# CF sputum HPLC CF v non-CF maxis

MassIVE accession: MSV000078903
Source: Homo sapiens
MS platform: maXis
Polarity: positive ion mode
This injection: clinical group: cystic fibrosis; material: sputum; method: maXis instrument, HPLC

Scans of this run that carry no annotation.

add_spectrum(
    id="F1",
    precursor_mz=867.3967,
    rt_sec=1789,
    mz_array=[89.061, 158.970, 226.982, 251.258, 265.186, 311.286, 313.271, 385.006, 399.976, 451.107, 452.079, 452.277, 453.169, 453.327, 453.853, 454.171, 455.102, 455.169, 456.169, 458.218, 516.306],
    intensity_array=[1.3, 1.2, 1.7, 1.2, 1.2, 1.3, 1.2, 1.3, 1.3, 1.4, 1.3, 1.2, 100.0, 1.3, 1.2, 23.0, 1.3, 15.6, 2.0, 1.1, 1.6]
)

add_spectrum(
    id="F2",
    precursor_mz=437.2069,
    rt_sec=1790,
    mz_array=[98.075, 108.086, 119.084, 120.023, 155.010, 157.058, 159.074, 162.096, 169.042, 175.041, 180.154, 199.073, 210.221, 230.953, 259.090, 268.261, 294.097, 299.259, 303.120, 304.124, 366.425, 403.822],
    intensity_array=[10.0, 7.5, 12.9, 8.9, 7.9, 7.5, 7.5, 7.5, 7.9, 9.6, 9.6, 8.9, 8.6, 9.3, 12.9, 12.9, 8.2, 54.3, 100.0, 25.0, 7.9, 9.6]
)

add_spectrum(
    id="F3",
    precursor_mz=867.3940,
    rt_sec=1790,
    mz_array=[158.975, 437.199, 453.167, 454.171, 455.170, 456.170, 516.314],
    intensity_array=[1.1, 1.2, 100.0, 22.5, 10.3, 1.6, 1.4]
)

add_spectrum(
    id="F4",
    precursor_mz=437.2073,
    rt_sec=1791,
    mz_array=[113.022, 119.088, 155.014, 157.060, 170.061, 175.043, 195.016, 207.210, 212.244, 213.994, 229.077, 259.810, 260.103, 266.963, 268.257, 299.257, 303.120, 304.124, 304.189, 331.184, 337.313, 367.205],
    intensity_array=[10.1, 7.4, 7.4, 7.4, 7.0, 9.7, 7.7, 9.1, 9.4, 7.0, 7.4, 6.7, 7.4, 9.4, 10.1, 32.2, 100.0, 10.4, 8.1, 7.0, 7.4, 7.4]
)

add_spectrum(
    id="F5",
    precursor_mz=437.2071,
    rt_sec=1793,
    mz_array=[109.104, 119.085, 135.002, 147.117, 150.059, 183.161, 225.224, 243.116, 256.017, 258.830, 264.096, 268.264, 273.128, 277.141, 299.258, 300.261, 303.119, 304.119, 311.296, 377.166, 412.914, 435.291],
    intensity_array=[8.5, 11.5, 7.1, 6.8, 7.8, 7.5, 7.1, 9.2, 6.4, 8.1, 7.5, 8.8, 7.5, 7.8, 40.7, 11.2, 100.0, 18.0, 7.1, 12.2, 7.5, 6.8]
)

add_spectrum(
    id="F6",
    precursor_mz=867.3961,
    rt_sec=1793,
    mz_array=[437.192, 452.982, 453.167, 454.170, 455.167, 456.169],
    intensity_array=[1.2, 1.1, 100.0, 27.1, 10.9, 2.9]
)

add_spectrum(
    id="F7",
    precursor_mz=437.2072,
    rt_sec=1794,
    mz_array=[109.106, 119.086, 120.088, 124.011, 133.048, 135.084, 136.074, 137.133, 139.035, 141.995, 146.051, 159.080, 198.054, 214.940, 258.712, 259.097, 299.257, 300.317, 302.969, 303.119, 303.160, 304.126],
    intensity_array=[4.5, 6.1, 4.7, 4.7, 5.1, 7.1, 4.7, 4.5, 4.3, 5.1, 4.3, 4.3, 7.9, 4.7, 5.5, 4.9, 19.6, 6.9, 5.1, 100.0, 4.7, 17.7]
)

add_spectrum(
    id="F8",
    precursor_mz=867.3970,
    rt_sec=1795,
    mz_array=[437.195, 453.167, 454.170, 455.170, 456.170],
    intensity_array=[1.5, 100.0, 24.4, 12.4, 1.7]
)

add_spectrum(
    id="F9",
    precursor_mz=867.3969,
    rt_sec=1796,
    mz_array=[437.187, 453.168, 454.171, 454.373, 455.171, 456.170],
    intensity_array=[1.8, 100.0, 28.3, 1.0, 12.7, 3.1]
)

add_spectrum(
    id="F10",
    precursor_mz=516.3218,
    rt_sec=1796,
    mz_array=[54.913, 57.967, 104.107, 105.112, 121.097, 135.078, 146.982, 149.128, 153.067, 184.075, 185.076, 201.993, 209.006, 247.025, 269.027, 311.258, 312.264, 413.203, 457.232, 458.234, 459.234, 516.315],
    intensity_array=[6.6, 8.2, 62.0, 12.6, 6.3, 6.6, 44.3, 10.7, 6.6, 47.2, 6.6, 12.6, 7.9, 6.6, 7.6, 22.6, 9.1, 6.6, 100.0, 61.6, 15.1, 11.0]
)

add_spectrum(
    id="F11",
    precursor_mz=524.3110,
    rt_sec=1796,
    mz_array=[95.086, 98.984, 105.070, 106.052, 117.075, 155.009, 173.021, 176.993, 179.141, 184.073, 185.076, 195.171, 265.250, 339.288, 340.293, 341.304, 352.289, 353.285, 361.279, 383.250, 385.268, 421.135],
    intensity_array=[8.3, 8.3, 10.1, 11.6, 6.3, 21.7, 10.4, 6.8, 6.6, 37.9, 10.4, 6.6, 10.4, 100.0, 39.1, 8.6, 23.2, 7.8, 7.8, 6.6, 6.6, 7.1]
)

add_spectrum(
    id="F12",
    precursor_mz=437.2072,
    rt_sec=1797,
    mz_array=[120.091, 155.009, 164.923, 168.031, 201.823, 231.158, 241.034, 243.789, 244.098, 248.314, 259.095, 290.101, 299.257, 300.316, 301.076, 303.120, 304.123, 305.120, 322.183, 357.946, 389.234],
    intensity_array=[9.1, 5.7, 5.0, 5.9, 5.4, 5.4, 5.0, 5.2, 5.0, 5.2, 6.3, 5.0, 17.4, 8.8, 5.9, 100.0, 20.4, 6.1, 5.2, 6.6, 6.1]
)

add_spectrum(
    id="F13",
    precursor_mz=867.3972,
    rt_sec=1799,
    mz_array=[437.192, 453.168, 454.171, 455.168, 456.170],
    intensity_array=[1.5, 100.0, 36.2, 11.0, 4.2]
)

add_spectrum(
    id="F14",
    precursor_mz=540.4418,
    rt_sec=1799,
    mz_array=[103.063, 115.074, 119.084, 125.008, 146.982, 155.103, 169.084, 183.102, 184.076, 197.081, 198.088, 213.134, 241.105, 270.279, 271.281, 272.282, 288.286, 297.170, 298.176, 337.274, 340.319, 483.254],
    intensity_array=[3.7, 3.8, 4.1, 4.6, 11.3, 6.6, 7.6, 4.1, 12.6, 19.4, 5.9, 4.0, 4.3, 100.0, 23.5, 5.2, 4.0, 8.4, 9.8, 5.9, 3.7, 4.9]
)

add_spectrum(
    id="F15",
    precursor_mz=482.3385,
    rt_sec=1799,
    mz_array=[104.107, 108.948, 111.042, 119.086, 120.086, 124.999, 126.005, 135.084, 166.060, 181.148, 183.974, 184.074, 185.079, 203.113, 251.201, 265.027, 282.003, 283.040, 299.258, 338.276, 339.290, 340.303],
    intensity_array=[15.8, 2.8, 2.5, 11.2, 5.4, 4.8, 2.8, 5.2, 4.2, 3.0, 2.6, 100.0, 7.6, 2.6, 2.8, 2.6, 2.6, 2.6, 3.9, 5.9, 3.7, 4.5]
)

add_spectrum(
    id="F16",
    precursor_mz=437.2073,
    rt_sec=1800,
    mz_array=[137.084, 146.982, 157.065, 161.095, 166.035, 169.046, 172.089, 222.123, 229.083, 236.020, 259.096, 260.111, 274.104, 299.260, 300.314, 303.119, 304.123, 305.105, 361.044, 374.133, 378.201, 435.190],
    intensity_array=[11.4, 4.7, 5.8, 6.0, 5.4, 10.0, 5.4, 4.7, 5.1, 4.9, 22.1, 6.5, 4.9, 8.9, 6.0, 100.0, 29.9, 5.4, 5.1, 6.5, 6.0, 4.9]
)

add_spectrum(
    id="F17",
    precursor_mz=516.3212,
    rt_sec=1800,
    mz_array=[98.989, 104.108, 105.110, 119.082, 146.982, 153.010, 178.963, 181.016, 184.074, 189.957, 202.984, 209.011, 269.029, 307.035, 311.255, 312.260, 323.115, 414.205, 425.421, 457.233, 458.235, 459.243],
    intensity_array=[5.3, 79.4, 7.7, 8.4, 45.5, 5.5, 6.5, 5.5, 72.0, 5.5, 5.7, 6.5, 6.0, 7.4, 24.4, 6.5, 5.5, 6.0, 5.5, 100.0, 19.6, 7.7]
)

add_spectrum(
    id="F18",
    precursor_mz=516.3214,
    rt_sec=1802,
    mz_array=[104.107, 105.110, 119.085, 125.009, 135.946, 146.983, 157.105, 184.073, 205.022, 220.995, 227.022, 231.037, 237.219, 261.024, 277.040, 289.050, 309.094, 311.255, 312.265, 457.231, 458.236, 459.242],
    intensity_array=[83.3, 8.2, 4.1, 6.4, 4.9, 25.7, 4.5, 48.9, 4.3, 4.5, 8.0, 4.5, 4.7, 4.3, 8.0, 4.5, 4.3, 26.3, 7.4, 100.0, 19.1, 4.9]
)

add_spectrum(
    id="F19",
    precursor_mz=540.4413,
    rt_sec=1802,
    mz_array=[146.980, 155.069, 164.994, 167.108, 169.086, 181.089, 184.073, 197.079, 227.119, 257.275, 261.890, 270.279, 271.286, 272.283, 288.291, 297.170, 298.173, 330.888, 437.195, 438.194, 457.224, 484.237],
    intensity_array=[11.5, 6.3, 4.3, 8.8, 9.5, 4.8, 6.0, 7.8, 4.5, 3.7, 3.7, 100.0, 18.3, 6.0, 8.2, 13.1, 5.8, 4.3, 4.9, 4.2, 6.0, 5.1]
)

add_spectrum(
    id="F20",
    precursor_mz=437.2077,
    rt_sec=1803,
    mz_array=[105.069, 109.106, 119.086, 120.136, 135.077, 144.025, 155.012, 161.095, 166.032, 169.047, 243.102, 246.946, 259.091, 267.980, 299.257, 303.120, 304.122, 305.120, 347.254, 396.239, 408.847, 421.465],
    intensity_array=[3.8, 3.9, 8.9, 3.9, 6.2, 4.4, 4.3, 3.8, 3.8, 4.6, 4.1, 4.3, 11.6, 4.4, 27.2, 100.0, 24.6, 5.8, 4.4, 3.9, 4.6, 4.1]
)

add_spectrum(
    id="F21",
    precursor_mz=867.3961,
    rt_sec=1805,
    mz_array=[453.168, 454.171, 455.169, 456.169],
    intensity_array=[100.0, 25.5, 10.8, 2.1]
)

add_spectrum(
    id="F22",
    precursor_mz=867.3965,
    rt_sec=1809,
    mz_array=[437.194, 453.167, 453.261, 454.171, 455.169, 456.174],
    intensity_array=[1.2, 100.0, 1.1, 25.8, 11.1, 1.1]
)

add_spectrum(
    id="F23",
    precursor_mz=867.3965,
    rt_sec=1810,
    mz_array=[453.167, 454.171, 455.170, 456.168],
    intensity_array=[100.0, 29.2, 12.4, 2.4]
)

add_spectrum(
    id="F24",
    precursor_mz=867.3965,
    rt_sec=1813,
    mz_array=[453.167, 454.171, 455.168, 456.169],
    intensity_array=[100.0, 26.8, 12.6, 3.1]
)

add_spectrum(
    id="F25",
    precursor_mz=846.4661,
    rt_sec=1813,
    mz_array=[119.086, 120.088, 129.055, 135.081, 136.085, 147.063, 226.951, 281.138, 282.138, 283.141, 295.117, 397.210, 415.211, 416.215, 417.215, 432.231, 433.239, 437.193, 438.197],
    intensity_array=[16.8, 2.7, 1.1, 4.6, 1.9, 1.0, 1.4, 6.6, 1.5, 1.0, 1.2, 1.3, 30.8, 10.0, 2.0, 1.4, 1.0, 100.0, 6.0]
)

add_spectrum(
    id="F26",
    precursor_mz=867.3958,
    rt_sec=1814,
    mz_array=[453.168, 454.172, 455.170, 456.169],
    intensity_array=[100.0, 25.9, 11.9, 1.3]
)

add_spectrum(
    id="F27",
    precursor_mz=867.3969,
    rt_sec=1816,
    mz_array=[453.167, 454.170, 455.168, 456.170],
    intensity_array=[100.0, 25.2, 10.3, 2.8]
)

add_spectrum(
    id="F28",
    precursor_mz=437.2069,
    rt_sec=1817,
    mz_array=[98.985, 109.106, 119.085, 120.104, 145.101, 155.899, 159.080, 169.050, 174.014, 208.016, 211.087, 233.142, 244.096, 259.096, 273.098, 299.256, 299.293, 303.121, 304.122, 366.299, 377.838, 391.705],
    intensity_array=[8.4, 8.4, 8.8, 10.5, 8.4, 9.6, 9.6, 15.9, 8.8, 8.8, 10.0, 8.8, 8.8, 9.6, 9.2, 15.1, 10.5, 100.0, 25.9, 10.5, 10.9, 9.2]
)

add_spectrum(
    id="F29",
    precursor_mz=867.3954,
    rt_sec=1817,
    mz_array=[348.968, 452.994, 453.168, 453.294, 454.170, 455.170, 455.249, 456.167, 458.140, 664.902],
    intensity_array=[1.3, 1.0, 100.0, 1.1, 27.9, 13.9, 1.2, 3.5, 1.1, 1.0]
)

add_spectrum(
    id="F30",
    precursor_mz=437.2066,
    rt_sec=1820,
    mz_array=[102.091, 119.090, 135.082, 155.014, 169.048, 192.114, 202.089, 225.223, 229.085, 230.090, 264.271, 265.098, 299.262, 303.121, 304.119, 314.846, 343.198, 435.247, 435.395],
    intensity_array=[19.4, 40.8, 22.3, 22.3, 15.5, 18.4, 18.4, 23.3, 57.3, 16.5, 19.4, 19.4, 74.7, 100.0, 25.2, 18.4, 19.4, 18.4, 20.4]
)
